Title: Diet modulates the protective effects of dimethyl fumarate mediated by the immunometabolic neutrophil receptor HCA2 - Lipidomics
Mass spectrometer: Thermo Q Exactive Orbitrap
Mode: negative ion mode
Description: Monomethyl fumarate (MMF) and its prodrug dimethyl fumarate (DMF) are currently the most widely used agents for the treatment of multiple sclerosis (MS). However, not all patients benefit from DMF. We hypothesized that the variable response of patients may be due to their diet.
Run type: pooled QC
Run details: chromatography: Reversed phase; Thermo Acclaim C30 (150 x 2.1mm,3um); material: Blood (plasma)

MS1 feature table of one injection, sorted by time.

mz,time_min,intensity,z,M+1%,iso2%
871.659,12.16,4.6e4,-,-,-
1281.526,12.16,4.4e4,-,-,-
1334.501,12.16,4.3e4,-,-,-
994.558,12.19,1.9e5,1,55,26
1332.522,12.19,1.6e5,-,-,-
1062.546,12.19,1.2e5,1,90,31
901.587,12.19,6.7e4,-,-,-
1276.539,12.19,6.2e4,-,-,-
521.496,12.19,6.2e4,-,-,-
1346.541,12.19,5.3e4,-,-,-
1536.487,12.19,5.0e4,-,-,-
905.681,12.19,4.1e4,-,-,-
1194.536,12.19,3.3e4,-,-,-
860.546,12.22,2.1e5,1,57,-
1025.563,12.22,1.6e5,1,45,-
928.534,12.22,1.3e5,1,52,-
588.900,12.22,1.0e5,-,-,-
772.634,12.22,1.0e5,1,49,-
520.912,12.22,9.8e4,-,-,-
996.521,12.22,9.4e4,1,57,-
1238.519,12.22,8.6e4,1,71,-
818.636,12.22,7.6e4,-,-,-
1064.508,12.22,6.9e4,1,58,-
656.888,12.22,6.7e4,-,-,-
1306.507,12.22,6.0e4,1,62,-
724.877,12.22,5.0e4,-,-,-
940.551,12.22,4.9e4,-,-,-
1126.548,12.22,4.6e4,-,-,-
452.924,12.22,4.5e4,-,-,-
1349.514,12.22,4.0e4,-,-,-
1374.496,12.22,3.8e4,-,-,-
700.532,12.26,5.9e5,1,44,-
957.575,12.26,2.7e5,1,58,18
1093.551,12.26,1.2e5,1,54,-
768.521,12.26,1.1e5,1,53,-
836.546,12.26,1.1e5,1,53,-
1161.538,12.26,8.4e4,1,57,-
904.535,12.26,6.9e4,-,-,-
884.601,12.26,6.1e4,1,70,-
1229.525,12.26,5.3e4,-,-,-
952.589,12.26,4.8e4,1,81,-
836.509,12.26,4.6e4,-,-,-
972.526,12.26,4.5e4,-,-,-
730.544,12.26,4.5e4,-,-,-
316.948,12.26,4.0e4,-,-,-
1297.512,12.26,3.9e4,-,-,-
844.553,12.30,6.0e5,1,52,12
912.540,12.30,3.0e5,1,60,-
980.528,12.30,2.4e5,1,55,-
1048.516,12.30,1.5e5,1,57,-
1116.503,12.30,1.0e5,1,67,-
1184.490,12.30,6.9e4,1,60,-
1252.474,12.30,4.3e4,-,-,-
834.525,12.30,4.2e4,-,-,-
534.928,12.30,3.4e4,-,-,-
738.512,12.34,2.1e5,1,49,-
956.679,12.34,1.8e5,1,64,-
854.557,12.34,9.3e4,-,-,-
902.562,12.34,8.1e4,-,-,-
394.892,12.34,5.8e4,-,-,-
970.550,12.34,4.8e4,-,-,-
834.570,12.39,4.7e5,1,59,-
866.632,12.39,3.2e5,1,59,-
726.548,12.39,2.3e5,1,46,-
1184.550,12.39,1.2e5,1,60,-
1112.564,12.39,8.5e4,-,-,-
1252.537,12.39,8.5e4,-,-,-
990.535,12.39,4.6e4,-,-,-
980.585,12.44,5.1e5,1,54,-
954.510,12.44,3.3e5,1,54,-
1048.574,12.44,3.0e5,1,55,-
1684.855,12.44,2.7e5,1,105,43
976.591,12.44,2.3e5,1,50,-
814.601,12.44,2.2e5,1,52,-
1116.561,12.44,1.9e5,1,54,-
1022.499,12.44,1.8e5,1,56,-
1522.902,12.44,1.6e5,1,101,-
1044.578,12.44,1.2e5,1,63,-
1752.846,12.44,1.0e5,1,88,-
932.914,12.44,9.1e4,2,81,-
898.923,12.44,7.2e4,2,87,-
896.640,12.44,6.7e4,-,-,-
938.536,12.44,5.6e4,-,-,-
1126.516,12.44,5.6e4,-,-,-
1222.565,12.44,5.2e4,-,-,-
1058.525,12.44,4.9e4,-,-,-
1290.549,12.44,3.8e4,-,-,-
886.522,12.48,4.8e5,1,51,-
1549.381,12.48,4.5e5,1,54,-
293.176,12.48,3.7e5,1,21,-
822.604,12.48,3.6e5,1,47,-
908.603,12.48,3.6e5,1,54,16
1514.884,12.48,3.6e5,2,172,-
1018.602,12.48,3.5e5,1,58,17
780.594,12.48,3.2e5,1,49,14
870.670,12.48,2.3e5,-,-,-
982.692,12.48,2.3e5,1,58,-
764.528,12.48,2.2e5,1,53,-
1617.369,12.48,2.1e5,-,-,-
2280.495,12.48,1.9e5,1,118,83
1582.873,12.48,1.9e5,2,163,-
1086.590,12.48,1.9e5,1,58,-
896.476,12.48,1.5e5,-,-,-
2319.509,12.48,1.5e5,-,-,-
870.551,12.48,1.5e5,1,48,-
1562.897,12.48,1.5e5,1,103,-
1955.186,12.48,1.4e5,-,-,-
2349.482,12.48,1.4e5,1,79,-
378.154,12.48,1.3e5,-,-,-
1562.152,12.48,1.2e5,1,105,-
325.185,12.48,1.1e5,-,-,-
315.042,12.48,1.1e5,-,-,-
1154.578,12.48,1.0e5,1,73,-
370.225,12.48,1.0e5,-,-,-
370.475,12.48,9.1e4,-,-,-
1534.805,12.48,9.0e4,-,-,-
311.169,12.48,8.9e4,-,-,-
835.526,12.48,8.5e4,-,-,-
339.200,12.48,8.4e4,-,-,-
1630.879,12.48,8.3e4,1,82,-
1916.181,12.48,7.8e4,-,-,-
1588.164,12.48,6.5e4,-,-,-
1929.168,12.48,6.3e4,-,-,-
1399.872,12.48,6.3e4,-,-,-
344.999,12.48,5.5e4,-,-,-
311.202,12.48,5.2e4,-,-,-
459.328,12.48,5.0e4,-,-,-
1997.158,12.48,4.6e4,-,-,-
2292.492,12.54,4.1e5,1,129,99
1002.541,12.54,1.9e5,-,-,-
1656.222,12.54,1.9e5,1,108,50
1168.751,12.54,1.9e5,2,134,-
2360.476,12.54,1.8e5,1,138,-
780.557,12.54,1.7e5,-,-,-
873.600,12.54,1.4e5,1,77,-
1724.210,12.54,1.2e5,1,95,59
1694.239,12.54,1.2e5,1,94,-
2428.463,12.54,1.2e5,1,135,-
1887.203,12.54,1.2e5,1,89,-
1305.226,12.54,9.8e4,-,-,-
1762.224,12.54,9.8e4,1,122,-
1237.240,12.54,9.5e4,-,-,-
856.678,12.54,9.1e4,-,-,-
1792.199,12.54,7.9e4,1,120,-
1270.731,12.54,7.1e4,-,-,-
1860.178,12.54,6.4e4,1,121,-
1668.219,12.60,3.6e5,1,97,53
1464.897,12.60,3.1e5,1,96,-
915.604,12.60,2.8e5,1,51,-
1736.204,12.60,2.8e5,1,103,54
846.580,12.60,2.0e5,1,49,61
1804.191,12.60,2.0e5,1,128,78
1872.177,12.60,1.9e5,1,90,73
1070.528,12.60,1.6e5,1,75,-
938.613,12.60,1.6e5,-,-,-
1138.516,12.60,1.4e5,-,-,-
914.566,12.60,1.3e5,-,-,-
1050.542,12.60,1.1e5,-,-,-
900.637,12.60,1.1e5,-,-,-
1006.601,12.60,1.0e5,-,-,-
1206.503,12.60,1.0e5,1,65,-
1940.168,12.60,9.4e4,1,151,-
1009.577,12.60,9.2e4,-,-,-
2008.153,12.60,8.1e4,-,-,-
1142.578,12.60,8.0e4,1,58,-
984.555,12.60,7.2e4,-,-,-
2010.157,12.60,6.9e4,-,-,-
916.564,12.60,5.6e4,-,-,-
1196.548,12.64,4.2e5,1,55,23
1264.533,12.64,2.4e5,1,66,-
810.605,12.64,1.7e5,1,58,-
702.547,12.64,1.6e5,1,41,-
1332.523,12.64,1.5e5,-,-,-
982.553,12.64,1.4e5,-,-,-
1074.590,12.64,1.2e5,-,-,-
1118.528,12.64,8.2e4,-,-,-
1122.548,12.64,7.9e4,-,-,-
1274.488,12.64,6.7e4,-,-,-
897.634,12.69,6.1e5,1,52,13
769.624,12.69,5.6e5,1,60,-
892.645,12.69,2.3e5,1,55,-
1033.609,12.69,1.9e5,1,60,-
1101.596,12.69,1.2e5,-,-,-
1169.583,12.69,8.0e4,-,-,-
1277.812,12.72,3.1e5,1,67,-
965.621,12.72,2.9e5,1,55,-
1658.839,12.72,2.0e5,-,-,-
878.600,12.72,2.0e5,1,61,-
714.510,12.72,1.6e5,1,53,-
2266.473,12.72,1.1e5,1,143,-
1373.852,12.72,1.1e5,1,81,-
1496.884,12.72,1.0e5,-,-,-
1632.953,12.72,8.8e4,1,87,-
2336.468,12.72,7.0e4,-,-,-
1618.192,12.72,6.3e4,1,138,-
1930.168,12.72,5.5e4,-,-,-
942.569,12.76,5.2e5,1,51,-
1010.555,12.76,3.7e5,1,42,-
906.625,12.76,2.9e5,1,55,-
1523.364,12.76,2.2e5,-,-,-
1078.544,12.76,1.9e5,-,-,-
939.608,12.76,1.7e5,-,-,-
1557.363,12.76,1.2e5,-,-,-
1075.589,12.76,9.0e4,-,-,-
909.648,12.76,6.1e4,-,-,-
743.608,12.82,5.1e5,1,40,-
871.621,12.82,4.2e5,1,38,-
2311.465,12.82,2.2e5,1,82,-
1644.211,12.82,1.7e5,-,-,-
756.593,12.82,1.5e5,-,-,-
864.611,12.82,1.4e5,-,-,-
1849.182,12.82,1.2e5,1,77,-
2379.451,12.82,1.1e5,-,-,-
820.614,12.82,8.4e4,-,-,-
1662.185,12.87,3.8e5,1,86,-
2242.476,12.87,3.7e5,1,125,85
1249.307,12.87,2.6e5,-,-,-
1538.048,12.87,2.6e5,-,-,-
1143.744,12.87,2.3e5,2,113,-
794.533,12.87,2.3e5,-,-,-
1591.240,12.87,2.1e5,1,54,-
1438.880,12.87,2.1e5,1,77,-
1585.940,12.87,1.8e5,-,-,-
1731.176,12.87,1.6e5,-,-,-
1782.202,12.87,1.6e5,1,72,-
756.557,12.87,1.2e5,-,-,-
1605.224,12.87,1.2e5,-,-,-
1617.257,12.87,1.2e5,-,-,-
812.582,12.87,7.7e4,-,-,-
860.630,12.92,6.0e5,-,-,-
1594.198,12.92,6.0e5,1,97,58
1647.231,12.92,5.1e5,1,38,-
832.502,12.92,3.3e5,-,-,-
1540.168,12.92,3.2e5,-,-,-
794.570,12.92,2.7e5,-,-,-
820.549,12.92,2.6e5,1,64,-
1610.184,12.92,2.5e5,1,79,63
1715.217,12.92,2.4e5,1,49,-
1514.152,12.92,2.0e5,-,-,-
746.516,12.92,1.7e5,-,-,-
1131.601,12.92,1.6e5,1,62,-
1572.036,12.92,1.4e5,-,-,-
971.590,12.92,1.3e5,-,-,-
2694.763,12.92,1.2e5,-,-,-
1818.159,12.92,1.1e5,1,81,-
1572.541,12.92,1.0e5,-,-,-
1659.228,12.92,9.8e4,1,137,-
1031.559,12.92,9.3e4,-,-,-
2625.782,12.92,8.5e4,-,-,-
986.576,12.92,8.0e4,-,-,-
1061.546,12.92,7.2e4,-,-,-
1046.525,12.98,6.0e5,1,55,21
768.557,12.98,6.0e5,1,49,-
876.634,12.98,5.5e5,1,45,27
914.612,12.98,5.3e5,1,53,19
2431.865,12.98,4.8e5,1,94,-
849.596,12.98,4.1e5,1,58,-
2611.767,12.98,3.9e5,1,172,-
1766.146,12.98,3.1e5,1,107,62
778.578,12.98,2.8e5,1,41,-
894.620,12.98,2.6e5,1,81,-
1834.128,12.98,2.6e5,1,129,73
992.549,12.98,2.6e5,1,50,-
2679.751,12.98,2.4e5,1,143,-
773.534,12.98,2.4e5,1,66,-
869.674,12.98,2.0e5,-,-,-
1902.115,12.98,1.9e5,1,133,91
1705.192,12.98,1.8e5,1,82,-
1773.176,12.98,1.7e5,1,61,-
1702.224,12.98,1.7e5,1,124,-
962.570,12.98,1.7e5,1,69,-
1638.209,12.98,1.6e5,-,-,-
840.575,12.98,1.6e5,-,-,-
1634.235,12.98,1.5e5,-,-,-
1487.899,12.98,1.4e5,-,-,-
1001.591,12.98,1.3e5,-,-,-
916.568,12.98,1.0e5,-,-,-
1970.107,12.98,9.3e4,1,114,-
1701.215,12.98,8.9e4,-,-,-
1633.227,12.98,7.6e4,-,-,-
1779.243,13.03,6.2e5,1,99,69
836.581,13.03,4.0e5,1,49,-
2498.848,13.03,3.5e5,1,157,-
2566.838,13.03,2.7e5,1,161,109
1847.230,13.03,2.6e5,1,140,-
982.599,13.03,2.6e5,1,61,-
1746.159,13.03,1.8e5,1,94,68
2634.818,13.03,1.7e5,1,144,-
1678.169,13.03,1.7e5,1,127,96
937.661,13.03,1.3e5,-,-,-
886.599,13.03,1.3e5,-,-,-
2570.823,13.03,1.0e5,-,-,-
1841.164,13.03,9.3e4,1,90,62
1728.229,13.03,8.5e4,-,-,-
1892.162,13.09,5.7e5,1,124,61
890.568,13.09,3.9e5,1,39,34
1059.623,13.09,3.9e5,1,55,23
1960.149,13.09,3.4e5,1,104,50
917.587,13.09,1.9e5,1,52,-
1915.220,13.09,1.8e5,-,-,-
1030.554,13.09,1.7e5,-,-,-
2747.736,13.09,1.5e5,1,133,106
2704.812,13.09,1.5e5,-,-,-
1770.203,13.09,1.5e5,1,110,-
1839.194,13.09,1.4e5,-,-,-
1917.225,13.09,1.4e5,-,-,-
1814.147,13.09,1.3e5,1,94,72
1907.184,13.09,1.1e5,1,77,-
2816.726,13.09,1.1e5,-,-,-
810.567,13.09,1.1e5,-,-,-
1984.216,13.09,1.1e5,-,-,-
1199.591,13.09,7.7e4,-,-,-
1012.612,13.09,7.5e4,-,-,-
1975.177,13.09,6.5e4,-,-,-
1114.513,13.14,3.9e5,1,57,-
958.557,13.14,2.6e5,1,48,45
1050.585,13.14,2.2e5,1,68,-
1182.501,13.14,2.2e5,1,71,-
1127.610,13.14,2.1e5,1,55,-
1118.575,13.14,1.9e5,1,56,-
1250.487,13.14,1.9e5,1,50,-
2028.132,13.14,1.7e5,1,126,84
985.573,13.14,1.6e5,-,-,-
1053.559,13.14,1.4e5,1,54,-
1094.529,13.14,1.3e5,1,60,60
2096.123,13.14,1.3e5,1,101,62
1195.601,13.14,1.2e5,-,-,-
1098.541,13.14,1.2e5,1,65,-
1128.530,13.14,9.1e4,-,-,-
2164.108,13.14,8.1e4,-,-,-
2039.094,13.14,7.2e4,-,-,-
1196.519,13.14,6.6e4,-,-,-
2042.143,13.14,6.6e4,-,-,-
2045.129,13.14,6.2e4,-,-,-
1240.532,13.20,4.1e5,1,65,21
908.640,13.20,3.1e5,1,59,21
1308.521,13.20,2.6e5,1,60,23
1026.544,13.20,1.9e5,1,61,-
1376.508,13.20,1.6e5,1,56,-
1186.563,13.20,1.4e5,1,61,-
1162.516,13.20,1.2e5,1,64,48
1121.549,13.20,1.1e5,1,77,-
1189.534,13.20,9.6e4,-,-,-
1444.499,13.20,9.0e4,-,-,-
1166.531,13.20,7.7e4,-,-,-
1230.504,13.20,7.5e4,-,-,-
1263.586,13.20,6.6e4,-,-,-
1512.486,13.20,6.1e4,1,72,-
1255.557,13.20,6.0e4,-,-,-
1234.518,13.20,5.7e4,-,-,-
780.638,13.24,5.0e5,1,54,-
1211.803,13.24,1.7e5,1,62,-
709.554,13.24,1.5e5,-,-,-
928.571,13.24,1.3e5,1,53,-
1646.232,13.24,1.3e5,-,-,-
1714.219,13.24,1.1e5,-,-,-
1549.882,13.24,9.5e4,1,108,56
1166.802,13.24,7.3e4,-,-,-
1322.539,13.24,7.3e4,-,-,-
1257.521,13.24,5.8e4,-,-,-
996.558,13.24,5.6e4,1,79,-
1390.531,13.24,5.5e4,-,-,-
1986.162,13.24,5.1e4,1,110,-
1188.529,13.24,3.9e4,-,-,-
796.551,13.29,2.9e5,1,46,-
1782.207,13.29,1.0e5,-,-,-
1850.197,13.29,9.9e4,1,85,47
927.718,13.29,7.4e4,-,-,-
1918.176,13.29,6.8e4,1,104,-
1000.512,13.29,6.7e4,-,-,-
1617.256,13.29,5.4e4,-,-,-
1784.209,13.29,5.2e4,-,-,-
966.571,13.29,4.9e4,-,-,-
899.588,13.29,3.4e4,-,-,-
994.602,13.33,5.5e5,1,55,17
769.625,13.33,4.8e5,1,52,12
798.605,13.33,4.5e5,1,52,-
866.630,13.33,2.8e5,1,56,-
950.614,13.33,2.0e5,1,55,-
844.551,13.33,1.8e5,1,44,-
790.601,13.33,1.6e5,1,52,30
864.537,13.33,1.2e5,1,46,-
868.610,13.33,1.2e5,1,57,-
932.526,13.33,1.1e5,1,54,-
1018.606,13.33,1.1e5,1,58,-
1072.544,13.33,7.8e4,1,68,-
1140.533,13.33,7.4e4,-,-,-
980.527,13.33,6.1e4,-,-,-
1208.521,13.33,6.1e4,-,-,-
916.582,13.33,5.8e4,-,-,-
848.594,13.33,5.3e4,-,-,-
1685.244,13.33,5.1e4,1,86,-
1120.541,13.33,5.0e4,-,-,-
819.621,13.33,4.9e4,-,-,-
1079.582,13.33,4.5e4,-,-,-
844.650,13.33,4.5e4,-,-,-
934.616,13.33,4.4e4,-,-,-
1076.607,13.33,4.3e4,-,-,-
1154.583,13.33,4.2e4,-,-,-
1821.212,13.33,4.2e4,-,-,-
